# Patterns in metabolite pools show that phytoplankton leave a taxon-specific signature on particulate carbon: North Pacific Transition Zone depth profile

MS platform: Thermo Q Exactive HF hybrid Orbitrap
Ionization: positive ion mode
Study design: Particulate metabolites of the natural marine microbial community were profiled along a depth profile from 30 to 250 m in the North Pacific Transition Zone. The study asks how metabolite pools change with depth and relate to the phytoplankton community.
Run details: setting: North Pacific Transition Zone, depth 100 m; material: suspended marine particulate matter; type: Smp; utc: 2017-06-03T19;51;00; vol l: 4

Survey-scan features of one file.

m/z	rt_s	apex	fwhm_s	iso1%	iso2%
150.091	519	3.1e4	17	-	-
218.129	519	2.8e4	32	-	-
206.140	519	2.7e4	7	-	-
125.130	520	8.0e4	15	-	-
140.038	520	2.9e4	18	-	-
194.093	520	2.7e4	10	-	-
339.345	521	1.0e5	292	-	-
167.054	521	3.2e4	12	-	-
112.059	521	3.0e4	13	-	-
107.090	521	2.7e4	10	-	-
155.107	521	2.7e4	15	-	-
279.019	521	2.5e4	22	-	-
130.050	522	1.3e5	20	-	-
229.118	522	3.7e4	12	-	-
216.124	522	3.6e4	77	-	-
328.202	522	3.6e4	14	-	-
204.113	522	3.4e4	33	-	-
188.092	522	3.2e4	7	-	-
251.985	522	3.1e4	24	-	-
164.093	522	3.0e4	18	-	-
218.103	522	2.8e4	12	-	-
171.077	523	5.1e4	26	-	-
107.086	523	3.0e4	22	-	-
256.300	523	2.8e4	9	-	-
223.096	523	2.8e4	9	-	-
190.127	524	5.8e4	13	-	-
216.085	524	3.7e4	44	-	-
281.149	524	3.5e4	10	-	-
183.113	524	3.2e4	30	-	-
108.056	524	3.1e4	33	-	-
120.081	524	2.6e4	8	-	-
238.118	524	2.5e4	4	-	-
366.210	524	2.3e4	12	-	-
126.091	525	4.1e4	96	-	-
193.144	525	3.1e4	42	-	-
170.081	525	2.6e4	8	-	-
106.053	525	2.5e4	7	-	-
168.065	526	3.9e4	27	-	-
283.282	527	7.4e4	71	-	-
161.096	527	3.5e4	32	-	-
166.134	527	2.8e4	17	-	-
151.050	527	2.7e4	10	-	-
187.097	527	2.6e4	5	-	-
156.102	528	7.1e4	23	-	-
285.181	528	3.6e4	46	-	-
208.119	528	2.4e4	7	-	-
302.138	528	2.3e4	6	-	-
223.116	529	3.7e4	41	-	-
165.077	530	2.9e4	16	-	-
206.129	530	2.5e4	4	-	-
242.158	532	2.5e4	6	-	-
127.098	532	2.4e4	8	-	-
169.061	532	4.3e4	20	-	-
126.111	532	3.0e4	12	-	-
213.937	532	2.7e4	12	-	-
249.123	532	2.5e4	16	-	-
599.750	533	2.4e4	11	-	-
427.023	534	7.1e4	29	-	-
423.027	534	7.1e4	36	-	-
615.261	534	2.9e4	33	-	-
172.153	534	2.4e4	11	-	-
425.025	535	1.3e5	38	-	-
409.841	535	3.6e4	23	-	-
801.647	535	3.6e4	23	-	-
609.740	536	1.3e5	16	-	-
504.795	536	1.2e5	17	-	-
154.134	536	9.6e4	15	-	-
178.107	536	9.4e4	41	-	-
156.991	536	3.2e4	9	-	-
167.107	536	2.8e4	10	-	-
331.202	536	2.8e4	14	-	-
524.216	536	2.7e4	29	-	-
308.892	537	1.3e5	19	-	-
314.886	537	1.2e5	19	-	-
510.789	537	1.0e5	21	-	-
241.960	537	8.2e4	30	-	-
243.958	537	7.9e4	30	-	-
407.843	537	3.4e4	16	70	-
317.843	537	3.0e4	7	-	-
223.096	537	2.6e4	10	-	-
174.103	537	2.4e4	15	-	-
110.084	538	8.2e4	16	-	-
230.150	538	4.3e4	153	-	-
105.034	538	3.3e4	36	-	-
411.839	538	2.6e4	11	-	-
168.088	539	3.1e4	6	-	-
799.649	539	2.9e4	17	-	-
803.644	539	2.8e4	12	-	-
244.263	539	2.5e4	16	-	-
601.748	540	1.3e5	21	-	-
299.884	540	4.6e4	35	-	-
717.881	540	4.3e4	40	-	-
512.787	540	3.0e4	9	-	-
211.144	540	3.0e4	19	-	-
702.696	540	2.9e4	24	-	-
188.092	540	2.7e4	16	-	-
220.133	540	2.5e4	17	-	-
156.079	541	9.4e4	14	-	-
224.095	541	4.7e4	22	-	-
704.695	541	3.2e4	18	-	-
153.139	541	3.0e4	39	-	-
169.072	541	2.5e4	8	-	-
130.098	543	6.6e4	12	-	-
169.108	543	5.5e4	10	-	-
152.118	543	4.9e4	134	-	-
100.051	543	4.7e4	65	-	-
139.988	543	4.0e4	14	-	-
256.263	543	3.7e4	76	-	-
143.118	543	2.8e4	12	-	-
157.085	543	6.5e4	16	-	-
161.092	543	3.5e4	45	-	-
101.060	543	2.6e4	19	-	-
160.087	543	2.4e4	12	-	-
259.255	544	3.6e4	37	-	-
122.547	545	3.6e4	44	-	-
227.530	545	3.1e4	9	-	-
160.133	545	3.0e4	24	-	-
145.076	546	5.2e4	100	-	-
313.143	546	4.6e4	70	-	-
159.121	546	3.7e4	16	-	-
156.138	546	2.7e4	13	-	-
326.160	546	2.3e4	20	-	-
120.096	547	4.6e4	15	-	-
143.154	547	2.9e4	33	-	-
183.102	547	2.3e4	10	-	-
76.103	548	9.7e4	16	-	-
141.031	548	6.8e4	9	-	-
124.112	548	5.3e4	21	-	-
297.160	548	3.1e4	23	-	-
130.106	549	3.3e4	26	-	-
102.055	549	2.8e4	9	-	-
140.071	549	2.4e4	8	-	-
284.099	550	4.0e4	10	-	-
173.128	550	3.4e4	40	-	-
230.103	550	2.4e4	7	-	-
107.050	551	3.6e4	88	-	-
196.097	551	3.6e4	17	-	-
166.109	551	3.6e4	61	-	-
150.091	551	2.8e4	46	-	-
165.077	551	2.6e4	7	-	-
206.103	551	2.4e4	9	-	-
156.102	553	1.5e5	18	-	-
146.117	553	6.5e4	19	-	-
159.076	553	3.1e4	70	-	-
179.118	553	2.8e4	12	-	-
372.089	553	2.5e4	11	-	-
167.107	553	2.4e4	12	-	-
164.107	553	2.4e4	16	-	-
327.158	553	1.1e5	15	-	-
333.196	553	5.2e4	12	-	-
366.051	553	5.1e4	14	-	-
243.134	553	3.9e4	56	-	-
97.065	553	3.6e4	15	-	-
302.138	553	3.3e4	27	-	-
185.092	553	3.2e4	26	-	-
608.701	553	3.2e4	6	-	-
107.086	553	3.1e4	16	-	-
206.129	553	2.9e4	7	-	-
285.030	555	4.3e4	24	-	-
184.133	555	4.1e4	24	-	-
219.124	555	2.8e4	39	-	-
106.065	555	2.8e4	23	-	-
233.140	555	2.4e4	8	-	-
166.117	555	2.4e4	5	-	-
373.094	556	1.3e5	19	-	-
132.138	556	6.8e4	196	-	-
169.072	556	3.2e4	37	-	-
208.108	556	2.9e4	8	-	-
380.174	556	2.8e4	17	-	-
234.134	556	2.5e4	15	-	-
197.129	556	2.5e4	14	-	-
146.081	557	7.0e4	53	-	-
146.092	557	6.1e4	37	-	-
442.869	558	9.8e4	15	-	-
439.891	558	5.1e4	21	-	-
192.123	558	4.4e4	28	-	-
269.035	558	4.4e4	29	-	-
134.081	558	3.9e4	16	-	-
226.108	558	3.5e4	36	-	-
245.150	558	3.3e4	21	-	-
127.098	558	3.2e4	6	-	-
332.186	558	3.1e4	6	-	-
201.087	558	3.0e4	11	-	-
259.255	558	2.9e4	4	-	-
180.044	559	1.4e5	37	-	-
322.847	559	1.0e5	11	-	-
186.113	559	8.8e4	20	-	-
428.276	559	7.1e4	18	-	-
221.897	559	6.9e4	15	-	-
194.887	559	6.9e4	12	-	-
84.045	559	6.1e4	12	-	-
92.071	559	5.6e4	45	-	-
326.844	559	5.4e4	10	-	-
385.197	559	4.8e4	48	-	-
313.044	559	3.2e4	14	-	-
105.045	559	3.0e4	33	-	-
324.846	560	1.1e5	11	-	-
312.910	560	4.5e4	15	-	-
89.108	560	2.7e4	13	-	-
207.018	560	2.7e4	9	-	-
444.867	561	8.3e4	14	-	-
192.888	561	6.2e4	15	-	-
147.977	561	5.1e4	15	-	-
542.118	561	4.6e4	10	-	-
284.197	561	4.0e4	19	-	-
189.087	561	3.9e4	11	-	-
456.885	561	3.2e4	10	-	-
188.958	561	3.1e4	15	-	-
444.270	562	1.3e5	19	-	-
145.979	562	9.2e4	18	-	-
219.899	562	6.6e4	14	-	-
272.970	562	6.0e4	24	-	-
291.069	562	4.8e4	25	-	-
229.118	562	4.7e4	31	-	-
405.200	562	4.5e4	31	-	-
478.962	562	3.9e4	12	-	-
458.883	562	3.8e4	12	-	-
544.115	562	3.6e4	13	-	-
167.922	562	3.1e4	12	-	-
337.983	563	1.5e5	23	-	-
335.985	563	1.5e5	23	-	-
547.073	563	1.3e5	18	-	-
124.897	563	1.1e5	15	-	-
126.895	563	1.1e5	14	-	-
165.008	563	8.7e4	11	-	-
300.192	563	6.7e4	13	-	-
357.098	563	6.2e4	16	-	-
153.074	563	5.1e4	23	-	-
172.097	563	4.7e4	18	-	-
200.103	563	4.1e4	41	-	-
167.007	563	4.1e4	12	-	-
650.979	563	3.7e4	21	-	-
190.957	563	3.5e4	22	-	-
317.171	563	2.9e4	12	-	-
441.890	563	2.9e4	9	-	-
130.050	563	2.8e4	9	-	-
225.123	563	2.8e4	21	-	-
234.134	563	2.8e4	7	-	-
97.992	563	1.1e5	37	-	-
105.954	563	1.0e5	19	-	-
497.118	563	6.9e4	12	-	-
132.965	563	6.8e4	15	-	-
128.954	563	5.4e4	6	-	-
64.065	563	3.9e4	26	-	-
138.091	563	3.4e4	35	-	-
234.912	563	3.0e4	11	-	-
62.982	563	2.8e4	7	-	-
182.094	564	1.5e5	12	-	-
274.151	564	1.4e5	17	-	-
414.989	564	6.3e4	8	-	-
445.274	564	3.5e4	15	-	-
758.160	564	3.3e4	10	-	-
218.129	564	3.1e4	12	-	-
340.165	564	2.8e4	13	-	-
152.074	565	4.9e4	20	-	-
183.102	565	2.8e4	14	-	-
309.041	565	2.7e4	6	-	-
275.143	566	7.6e4	21	-	-
548.073	566	6.9e4	13	-	-
588.142	566	5.2e4	15	-	-
586.143	566	4.3e4	17	-	-
354.051	566	4.1e4	22	-	-
288.290	566	3.7e4	80	-	-
313.996	566	3.6e4	23	-	-
275.104	566	3.4e4	10	-	-
602.661	566	3.2e4	10	-	-
239.128	566	3.1e4	88	-	-
656.253	567	1.0e5	14	31	-
130.134	567	6.0e4	16	-	-
162.043	567	4.4e4	96	-	-
243.134	567	4.1e4	39	-	-
189.123	567	3.9e4	15	-	-
220.119	567	3.3e4	15	-	-
220.133	567	3.0e4	19	-	-
177.077	567	2.9e4	15	-	-
161.096	567	2.7e4	34	-	-
108.056	567	2.7e4	9	-	-
240.123	567	2.5e4	11	-	-
284.160	567	2.4e4	9	-	-
549.071	568	1.4e5	18	20	-
315.158	568	1.4e5	16	-	-
176.092	568	9.1e4	20	-	-
80.948	568	7.0e4	30	-	-
496.119	568	4.8e4	18	-	-
390.575	568	4.4e4	11	-	-
154.061	568	3.5e4	20	-	-
196.080	568	3.4e4	5	-	-
295.130	568	3.4e4	9	-	-
393.944	568	2.8e4	9	-	-
120.081	568	2.4e4	9	-	-
327.158	569	1.1e5	8	-	-
503.124	569	7.7e4	9	-	-
244.118	569	6.3e4	45	-	-
391.574	569	5.3e4	11	-	-
395.942	569	4.6e4	15	-	-
156.138	569	3.5e4	11	-	-
601.662	569	3.5e4	6	-	-
180.159	569	3.4e4	23	-	-
186.149	569	3.2e4	19	-	-
270.279	569	3.1e4	32	-	-
505.121	569	3.0e4	8	-	-
212.323	569	3.0e4	50	-	-
329.280	569	2.6e4	5	-	-
316.285	569	2.6e4	11	-	-
333.196	570	4.4e4	5	-	-
85.051	570	3.8e4	87	-	-
159.113	570	3.4e4	44	-	-
144.113	570	2.6e4	14	-	-
89.080	570	2.4e4	9	-	-
76.103	571	6.2e4	9	-	-
336.613	571	4.7e4	15	-	-
550.709	571	4.1e4	15	-	-
82.946	571	3.9e4	6	-	-
445.667	571	3.5e4	13	-	-
252.144	571	3.1e4	20	-	-
297.160	571	2.4e4	13	-	-
607.030	571	2.4e4	8	-	-
334.202	572	1.6e5	9	17	-
292.036	572	1.6e5	15	-	-
236.073	572	1.2e5	25	-	-
172.181	572	1.1e5	138	-	-
113.035	572	8.6e4	21	-	-
151.042	572	6.5e4	25	-	-
294.032	572	6.2e4	16	-	-
323.175	572	4.5e4	21	-	-
93.045	572	4.0e4	34	-	-
185.092	572	3.5e4	15	-	-
110.080	572	2.6e4	7	-	-
245.186	572	2.4e4	9	-	-
315.043	573	4.0e4	21	-	-
153.139	573	3.2e4	28	-	-
128.107	573	2.6e4	55	-	-
154.086	573	2.4e4	7	-	-
223.977	573	1.1e5	53	-	-
349.994	573	3.6e4	15	-	-
183.113	573	3.1e4	28	-	-
198.112	573	2.8e4	19	-	-
172.133	574	8.8e4	29	-	-
60.056	574	4.0e4	68	-	-
98.097	574	3.5e4	90	-	-
219.124	574	2.6e4	18	-	-
187.108	575	9.9e4	179	-	-
270.148	575	6.8e4	35	-	-
229.122	575	4.7e4	15	-	-
188.092	575	4.5e4	30	-	-
225.123	575	4.1e4	23	-	-
114.055	575	3.9e4	81	-	-
142.123	575	3.3e4	62	-	-
153.091	575	2.7e4	17	-	-
759.014	576	4.7e4	8	-	-
207.018	576	2.8e4	8	-	-
223.096	576	2.7e4	5	-	-
408.175	577	1.2e5	22	36	-
245.150	577	3.5e4	15	-	-
211.300	578	7.9e4	34	-	-
212.895	578	7.8e4	29	-	-
176.118	578	3.0e4	36	-	-
192.124	578	2.9e4	7	-	-
167.118	579	3.8e4	17	-	-
135.092	579	2.9e4	18	-	-
351.991	579	2.9e4	8	-	-
259.255	579	2.9e4	27	-	-
134.081	579	2.7e4	8	-	-
176.128	580	6.2e4	13	-	-
148.043	580	3.8e4	21	-	-
95.086	580	3.5e4	32	-	-
251.985	580	3.0e4	27	-	-
130.106	581	3.8e4	31	-	-
182.129	581	3.4e4	26	-	-
199.145	581	3.0e4	6	-	-
177.055	581	2.9e4	27	-	-
66.035	581	2.5e4	15	-	-
279.019	581	2.5e4	7	-	-
192.138	582	4.3e4	124	-	-
144.077	582	2.8e4	18	-	-
208.109	582	2.4e4	22	-	-
173.128	583	3.6e4	37	-	-
222.149	583	2.9e4	24	-	-
172.109	583	2.3e4	22	-	-
109.040	583	5.2e4	9	-	-
204.124	583	4.2e4	73	-	-
227.529	583	4.1e4	23	-	-
207.018	583	2.7e4	5	-	-
186.160	584	7.2e4	81	-	-
146.093	584	3.9e4	49	-	-
439.211	584	3.8e4	85	-	-
274.274	584	3.0e4	24	-	-
100.059	584	2.4e4	7	-	-
211.868	585	3.4e4	53	-	-
216.085	585	3.4e4	28	-	-
193.144	585	3.1e4	42	-	-
95.050	585	2.8e4	32	-	-
521.217	585	2.4e4	8	-	-
106.065	585	2.3e4	6	-	-
161.092	586	3.6e4	24	-	-
199.169	586	3.4e4	8	-	-
336.326	586	3.1e4	18	-	-
532.721	586	3.1e4	10	-	-
107.050	586	2.8e4	15	-	-
165.077	586	2.4e4	7	-	-
